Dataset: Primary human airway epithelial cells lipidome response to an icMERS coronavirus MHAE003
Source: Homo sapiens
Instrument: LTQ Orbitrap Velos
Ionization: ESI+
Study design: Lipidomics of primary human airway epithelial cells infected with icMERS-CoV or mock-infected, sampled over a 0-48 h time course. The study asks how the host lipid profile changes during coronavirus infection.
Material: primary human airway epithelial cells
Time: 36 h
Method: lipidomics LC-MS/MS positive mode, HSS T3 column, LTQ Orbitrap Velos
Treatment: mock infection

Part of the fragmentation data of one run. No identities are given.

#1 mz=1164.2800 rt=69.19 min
mz,intensity
217.107,1
268.300,2
297.332,2
298.341,1
324.354,2
325.365,1
337.671,1
383.159,1
439.223,1
441.178,1
580.639,17
581.642,70
582.646,100
583.649,68
584.652,17
687.050,1
1012.706,1
1070.401,1

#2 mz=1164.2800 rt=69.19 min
mz,intensity
580.818,19
581.791,67
582.788,100
583.775,70
584.785,19

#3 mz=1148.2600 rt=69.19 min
mz,intensity
151.100,1
198.034,1
209.152,2
224.800,1
324.364,2
361.101,1
546.262,2
563.621,2
566.624,56
567.627,92
568.629,46
580.639,50
581.642,100
582.645,54
623.879,2
824.712,2

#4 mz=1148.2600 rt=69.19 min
mz,intensity
566.797,48
567.757,95
568.749,48
569.462,3
580.821,50
581.788,100
582.785,52

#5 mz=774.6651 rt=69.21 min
mz,intensity
184.022,2
201.143,1
441.288,27
580.721,100
581.360,3
582.219,1
589.717,1
590.697,2
633.604,1
713.940,1
717.755,1
725.544,6
728.969,2
729.938,1
738.940,2
755.862,8
756.872,20
757.623,5

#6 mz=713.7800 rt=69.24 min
mz,intensity
123.117,1
132.138,18
133.141,6
580.638,6
581.642,42
582.645,100

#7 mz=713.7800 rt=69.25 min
mz,intensity
580.803,15
581.784,86
582.755,100
583.686,3
655.840,1
657.728,1
695.919,3

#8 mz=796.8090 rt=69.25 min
mz,intensity
109.101,1
113.060,5
123.116,1
131.070,8
156.917,1
184.073,8
226.930,1
283.140,1
462.354,1
504.730,1
627.479,3
628.494,8
683.552,17
684.555,100
717.985,1
739.610,4
740.617,56
747.761,1

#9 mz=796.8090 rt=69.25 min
mz,intensity
515.582,2
517.590,1
523.548,1
524.570,1
541.593,2
543.560,3
551.683,1
553.694,1
569.587,3
571.604,2
597.695,1
683.722,2
684.675,10
739.805,11
740.764,100
741.758,3
778.863,5
779.875,1

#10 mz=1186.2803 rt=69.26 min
mz,intensity
113.037,4
137.948,4
166.159,4
213.780,3
213.794,3
225.913,5
241.921,4
254.991,5
580.639,89
581.640,16
582.651,6
606.651,7
607.657,15
608.669,100
734.229,4
844.089,4
906.031,4
1163.528,4

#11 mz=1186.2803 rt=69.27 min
mz,intensity
580.744,70
581.707,13
582.682,5
606.769,7
607.806,15
608.757,100
609.465,4
636.747,1

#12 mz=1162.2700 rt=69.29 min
mz,intensity
324.364,1
563.637,1
580.639,52
581.642,100
582.645,51

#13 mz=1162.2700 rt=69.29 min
mz,intensity
580.756,48
581.730,100
582.708,46
583.391,3

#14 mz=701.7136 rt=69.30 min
mz,intensity
309.269,6
323.321,6
351.346,6
365.355,7
379.428,8
393.384,6
407.371,8
449.493,8
463.565,6
533.558,6
582.733,13
583.754,23
584.756,10
643.817,8
645.752,8
665.840,10
682.979,9
683.791,100

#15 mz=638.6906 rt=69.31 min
mz,intensity
316.327,31
317.369,20
367.432,31
374.407,6
385.348,45
386.371,7
484.568,6
499.541,6
551.749,8
565.761,6
575.679,13
579.465,9
581.556,6
583.461,18
593.798,6
604.774,11
621.656,100
622.770,39

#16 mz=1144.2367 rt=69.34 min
mz,intensity
529.656,16
541.587,13
552.688,16
564.798,76
566.853,22
580.794,100
583.620,11
585.646,14
762.846,16
805.726,22
892.906,11
899.735,16
942.291,12
1001.952,12
1013.109,13
1056.161,16
1084.214,36
1126.109,14

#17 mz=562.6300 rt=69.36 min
mz,intensity
562.948,100

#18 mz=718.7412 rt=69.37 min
mz,intensity
183.999,4
451.531,2
575.709,2
577.618,18
644.794,3
658.798,2
660.862,3
662.005,3
662.859,8
672.840,2
682.785,4
683.800,11
686.889,4
690.923,2
699.861,7
700.866,49
701.815,100
702.756,2

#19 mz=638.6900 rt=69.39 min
mz,intensity
259.247,15
260.314,9
316.342,45
484.708,10
508.913,5
536.766,8
575.731,7
577.728,10
580.607,8
582.184,10
582.814,6
591.911,7
592.743,5
596.698,5
606.763,6
620.162,18
620.845,100
621.711,23

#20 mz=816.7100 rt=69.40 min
mz,intensity
184.084,4
543.531,2
547.514,36
548.293,2
549.664,1
575.670,1
580.742,100
581.549,2
631.704,11
760.568,3
772.063,1
797.968,1
798.923,10
799.834,6
800.798,1

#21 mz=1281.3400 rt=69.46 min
mz,intensity
651.787,18
652.648,19
670.504,26
671.727,30
677.720,49
678.687,47
692.810,22
694.788,45
695.627,35
696.750,20
704.771,22
719.735,20
722.760,25
945.169,21
1221.253,33
1237.161,20
1263.296,100
1264.289,43

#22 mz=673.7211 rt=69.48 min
mz,intensity
151.131,5
193.207,5
305.340,4
369.449,6
463.680,4
505.728,4
560.732,5
561.675,5
589.889,5
599.849,4
615.728,6
617.764,6
631.822,4
637.816,7
641.919,5
654.926,5
655.845,100
656.890,11

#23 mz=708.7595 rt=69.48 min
mz,intensity
203.181,6
396.683,4
581.869,4
623.714,11
624.917,4
647.824,18
648.773,7
650.847,4
653.615,100
655.859,10
662.906,11
663.754,11
672.233,4
673.010,12
673.849,59
689.934,8
690.885,64
691.845,60

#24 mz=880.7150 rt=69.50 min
mz,intensity
455.294,9
543.546,10
597.697,17
598.679,25
599.670,44
600.624,52
611.696,21
768.912,9
791.698,10
820.785,11
821.949,16
823.962,13
824.936,11
835.859,14
845.987,21
862.160,36
863.063,100
863.914,41

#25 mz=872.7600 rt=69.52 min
mz,intensity
548.579,4
572.597,4
573.596,16
574.602,33
575.598,33
576.627,6
577.619,5
599.621,6
600.597,18
601.617,19
602.674,4
603.615,3
687.730,5
837.873,10
854.026,5
854.975,16
855.853,100
856.492,4

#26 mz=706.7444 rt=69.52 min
mz,intensity
184.081,4
243.182,3
324.404,4
351.391,4
366.437,2
382.449,5
613.790,2
622.835,8
632.834,4
648.971,3
653.807,13
660.859,3
670.942,6
671.863,100
672.932,4
687.853,10
688.871,44
689.853,36

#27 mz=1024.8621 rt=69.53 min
mz,intensity
279.287,6
366.437,10
376.337,2
464.400,69
465.546,2
474.420,2
543.664,7
561.612,100
562.483,2
589.636,4
606.739,3
686.719,37
702.771,1
712.777,2
714.656,17
784.813,15
1006.368,3
1007.096,13

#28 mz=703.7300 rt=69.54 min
mz,intensity
184.034,6
364.377,10
365.382,12
393.482,5
449.537,9
451.448,3
627.779,3
631.751,17
643.763,4
644.771,3
645.865,5
647.703,15
661.853,4
667.902,19
671.812,13
684.824,13
685.832,100
686.909,8

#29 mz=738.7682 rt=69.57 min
mz,intensity
193.219,5
580.822,22
581.560,4
597.651,6
606.834,19
607.769,100
633.820,5
650.870,7
655.827,9
673.844,15
680.736,9
681.770,5
682.772,13
685.898,7
702.916,7
703.908,15
720.750,65
721.812,11

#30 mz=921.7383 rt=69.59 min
mz,intensity
552.757,18
575.685,16
576.607,22
580.722,49
597.637,10
598.577,12
599.576,24
600.635,36
601.602,23
602.613,28
622.609,15
624.728,17
626.696,17
650.599,10
886.839,13
903.099,18
903.981,45
904.890,100

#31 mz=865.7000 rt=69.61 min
mz,intensity
95.086,5
107.085,2
109.101,6
121.101,3
123.117,4
135.116,4
137.132,2
149.132,4
163.148,2
175.149,2
177.164,3
196.073,8
197.081,100
198.084,33
199.085,4
237.111,2
834.687,2
865.698,93

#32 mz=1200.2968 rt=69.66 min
mz,intensity
518.697,6
580.802,73
596.542,32
597.710,15
604.842,6
606.791,22
612.432,7
613.604,56
615.433,8
619.592,7
620.829,100
639.770,13
641.686,16
648.887,10
1008.313,10
1122.286,8
1140.341,11
1181.993,11

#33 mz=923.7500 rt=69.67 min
mz,intensity
552.699,17
553.824,22
578.630,11
580.819,34
581.757,63
582.769,15
599.635,15
600.670,21
601.721,12
622.675,15
626.687,13
865.739,85
866.723,14
867.907,18
888.119,11
905.005,36
906.022,100
906.902,68

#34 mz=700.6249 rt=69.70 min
mz,intensity
364.371,4
390.392,3
571.783,1
572.671,1
580.786,2
581.808,21
582.759,69
583.773,33
641.865,1
642.807,2
643.879,2
654.916,1
664.622,2
665.792,2
671.903,2
681.887,9
683.003,25
683.744,100

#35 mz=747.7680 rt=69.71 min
mz,intensity
184.096,8
551.658,4
553.792,5
605.769,3
606.713,16
687.795,6
689.813,6
691.806,7
702.946,3
705.605,6
711.851,9
712.924,3
715.841,4
717.896,3
719.980,3
728.952,5
729.915,100
730.810,16

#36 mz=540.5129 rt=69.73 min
mz,intensity
494.651,100
521.721,4
522.592,6
523.341,6

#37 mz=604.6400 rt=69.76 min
mz,intensity
265.299,3
266.297,4
292.315,7
352.425,13
520.711,3
576.760,7
585.756,7
586.741,100
587.654,9

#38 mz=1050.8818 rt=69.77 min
mz,intensity
305.245,3
366.405,8
402.351,2
463.444,2
464.380,65
474.384,2
569.576,7
587.612,100
615.638,2
632.738,2
686.672,6
712.666,26
728.659,2
740.670,14
784.731,13
810.712,2
1032.192,4
1033.065,12

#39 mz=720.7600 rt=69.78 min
mz,intensity
184.155,5
325.387,4
339.413,5
381.470,4
395.446,6
660.821,5
662.798,6
663.735,10
664.762,9
667.831,5
674.921,5
684.910,5
685.890,34
688.922,4
692.949,6
701.915,21
702.945,89
703.838,100

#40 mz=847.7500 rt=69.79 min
mz,intensity
509.705,11
535.632,10
537.635,13
547.592,26
548.620,43
549.598,11
550.625,14
551.723,12
552.708,9
574.665,13
575.659,53
576.644,100
577.649,67
578.637,61
812.902,11
829.036,9
830.109,23
830.907,60

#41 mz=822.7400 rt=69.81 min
mz,intensity
521.624,31
522.568,100
523.557,93
547.543,3
548.594,11
549.623,37
550.632,82
551.598,95
575.640,14
576.637,57
577.635,84
579.657,3
590.787,8
604.645,9
605.648,14
636.795,9
805.197,12
805.901,57

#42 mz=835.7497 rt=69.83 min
mz,intensity
429.255,10
443.271,11
471.302,11
485.318,13
499.334,10
513.349,12
522.562,9
527.364,10
541.381,7
550.592,7
555.394,7
562.631,11
578.622,18
667.520,21
723.583,100
779.648,29
816.890,15
817.892,11

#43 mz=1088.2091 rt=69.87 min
mz,intensity
485.659,24
501.465,20
502.540,17
508.698,16
512.575,13
527.541,32
529.727,16
555.720,14
750.016,14
776.776,18
856.139,13
1028.160,17
1030.197,25
1052.338,13
1053.439,18
1056.268,21
1070.171,100
1071.207,39

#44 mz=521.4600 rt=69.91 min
mz,intensity
109.120,17
121.107,19
123.097,20
135.128,21
137.094,11
149.125,13
211.253,69
237.237,100
239.263,10
247.259,11
257.190,12
265.289,53
285.311,84
293.347,12
313.368,12
321.383,9
447.508,17
503.587,24

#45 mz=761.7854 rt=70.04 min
mz,intensity
95.085,2
97.101,2
112.100,1
114.091,1
123.117,2
125.000,2
155.118,2
184.073,100
185.077,12
187.144,3
188.148,2
575.604,1
705.644,1
743.775,2

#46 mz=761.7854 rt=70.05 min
mz,intensity
184.083,49
185.066,8
493.597,4
575.793,6
590.870,6
591.810,8
687.855,4
701.922,8
703.071,5
704.829,4
705.824,20
717.053,4
725.912,16
726.962,5
733.874,5
743.018,8
743.899,100
744.865,27

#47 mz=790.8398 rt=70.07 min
mz,intensity
184.145,2
492.690,7
524.725,2
554.835,3
605.646,100
606.611,2
730.902,4
732.920,5
733.818,2
734.835,9
744.908,2
746.010,2
754.928,5
755.905,2
758.853,3
772.005,15
772.933,64
773.887,21

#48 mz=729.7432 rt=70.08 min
mz,intensity
390.327,7
421.469,7
463.560,8
477.550,8
505.519,10
519.620,8
533.651,7
547.628,8
561.645,9
575.761,7
589.765,9
603.724,10
645.844,9
671.785,7
673.773,10
693.865,9
711.004,14
711.884,100

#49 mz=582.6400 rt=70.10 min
mz,intensity
563.863,32
564.878,3
582.634,100

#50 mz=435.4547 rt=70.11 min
mz,intensity
131.010,24
137.094,35
139.119,23
151.197,79
165.192,55
179.191,38
193.203,45
207.184,48
249.278,22
265.163,21
281.289,38
295.360,29
319.253,34
323.174,52
361.341,63
379.467,56
418.371,100
419.026,26

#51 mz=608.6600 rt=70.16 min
mz,intensity
589.836,100
590.810,42

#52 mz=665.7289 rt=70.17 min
mz,intensity
171.114,8
227.158,7
245.141,7
300.346,22
301.303,17
338.419,11
356.441,100
608.246,11
609.474,42
619.837,9
630.809,10
646.869,35
647.826,86
648.907,23

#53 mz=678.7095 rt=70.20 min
mz,intensity
323.392,100
324.039,6
590.763,2
594.812,2
649.883,1
659.894,5
660.886,10
661.820,6

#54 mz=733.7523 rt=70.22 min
mz,intensity
156.068,25
184.047,17
425.479,8
481.483,7
578.729,15
619.850,5
620.808,9
673.840,7
674.979,6
675.989,6
676.781,7
677.705,50
686.904,7
696.785,10
697.887,18
714.853,44
715.870,100
716.881,32

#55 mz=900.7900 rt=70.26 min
mz,intensity
574.715,1
575.602,3
576.587,3
577.717,2
599.619,7
600.645,22
601.625,32
602.636,34
603.641,35
604.642,3
605.639,2
628.661,3
629.734,4
865.900,8
882.137,2
882.956,17
883.919,100
884.621,4

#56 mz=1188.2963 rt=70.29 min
mz,intensity
296.331,3
324.362,1
352.393,3
562.628,1
580.638,98
581.643,8
582.643,4
590.657,2
594.654,63
606.653,4
607.658,8
608.669,100

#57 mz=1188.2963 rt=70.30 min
mz,intensity
562.852,1
580.762,88
581.716,9
582.755,4
594.802,52
595.560,2
606.806,4
607.882,8
608.800,100
609.822,2

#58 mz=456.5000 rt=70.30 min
mz,intensity
99.867,2
111.088,2
120.023,2
171.063,2
178.028,2
217.170,2
243.245,2
283.318,3
300.325,29
301.329,100
302.332,100
308.320,2
311.350,3
312.353,3
339.381,7
340.385,14
368.415,3

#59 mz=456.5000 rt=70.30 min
mz,intensity
177.964,8
268.821,11
270.255,13
296.179,27
303.150,100
303.856,18
313.361,9
331.797,6
342.320,10
350.796,7
366.437,13
367.731,44
372.652,7
397.870,10
400.088,27
400.724,26
409.791,23
414.402,5

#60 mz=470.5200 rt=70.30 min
mz,intensity
100.113,2
114.127,2
283.321,2
325.368,2
338.378,22
339.382,74
340.386,42
341.397,34
342.400,18
356.389,27
357.392,100
358.395,57
425.491,3
426.496,4
470.520,81

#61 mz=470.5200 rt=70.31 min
mz,intensity
339.419,98
340.410,67
341.414,41
342.403,7
356.418,32
357.409,100
358.386,23

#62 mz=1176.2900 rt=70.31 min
mz,intensity
279.195,1
282.315,1
324.360,2
398.261,1
535.852,1
575.369,1
577.649,1
580.638,52
581.641,99
582.645,50
594.654,52
595.657,100
596.660,52
609.663,2
628.528,1
652.410,1
662.729,2
769.097,1

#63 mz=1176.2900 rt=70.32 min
mz,intensity
566.743,1
567.689,1
577.786,1
580.741,50
581.738,96
582.734,49
583.625,1
594.760,48
595.750,100
596.740,53
597.582,2
608.849,1
609.771,2
610.852,2
1158.339,1

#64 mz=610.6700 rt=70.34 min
mz,intensity
591.963,100
592.916,8

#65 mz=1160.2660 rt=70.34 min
mz,intensity
296.331,5
352.392,2
534.593,1
552.607,56
562.632,1
580.638,100
590.662,1
608.669,58
609.664,1
610.674,1

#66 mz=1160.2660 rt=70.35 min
mz,intensity
552.697,50
553.516,3
580.735,100
581.490,5
608.777,68
609.788,2

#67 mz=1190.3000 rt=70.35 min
mz,intensity
296.331,3
297.335,2
352.393,2
353.395,2
563.631,2
580.639,49
581.642,99
582.645,42
590.663,1
591.667,1
594.656,4
595.658,8
596.661,4
608.670,46
609.674,100
610.677,50

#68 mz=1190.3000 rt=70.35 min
mz,intensity
580.755,48
581.742,96
582.738,45
583.553,2
594.794,4
595.782,8
596.743,3
608.834,50
609.798,100
610.754,55
611.565,1

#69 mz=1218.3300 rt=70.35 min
mz,intensity
296.331,10
297.334,6
300.329,1
352.393,10
353.396,8
354.398,1
356.389,1
590.659,4
591.661,6
592.665,3
608.669,50
609.673,100
610.676,52

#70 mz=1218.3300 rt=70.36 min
mz,intensity
591.860,1
609.121,72
609.896,100
610.715,47
611.741,3

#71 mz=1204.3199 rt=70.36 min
mz,intensity
282.315,1
296.331,2
297.335,2
352.394,3
353.397,2
577.649,2
578.646,1
591.661,2
594.654,49
595.658,100
596.661,47
608.669,48
609.673,97
610.677,52

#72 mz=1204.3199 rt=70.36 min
mz,intensity
577.918,1
594.858,52
595.829,97
596.788,45
597.658,3
608.838,49
609.835,100
610.783,50
611.461,3

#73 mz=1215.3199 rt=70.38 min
mz,intensity
588.830,2
590.607,1
606.748,87
607.744,96
608.748,100
609.738,89
610.753,4
638.707,1

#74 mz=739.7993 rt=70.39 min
mz,intensity
132.138,16
133.142,3
591.662,1
608.669,18
609.674,100
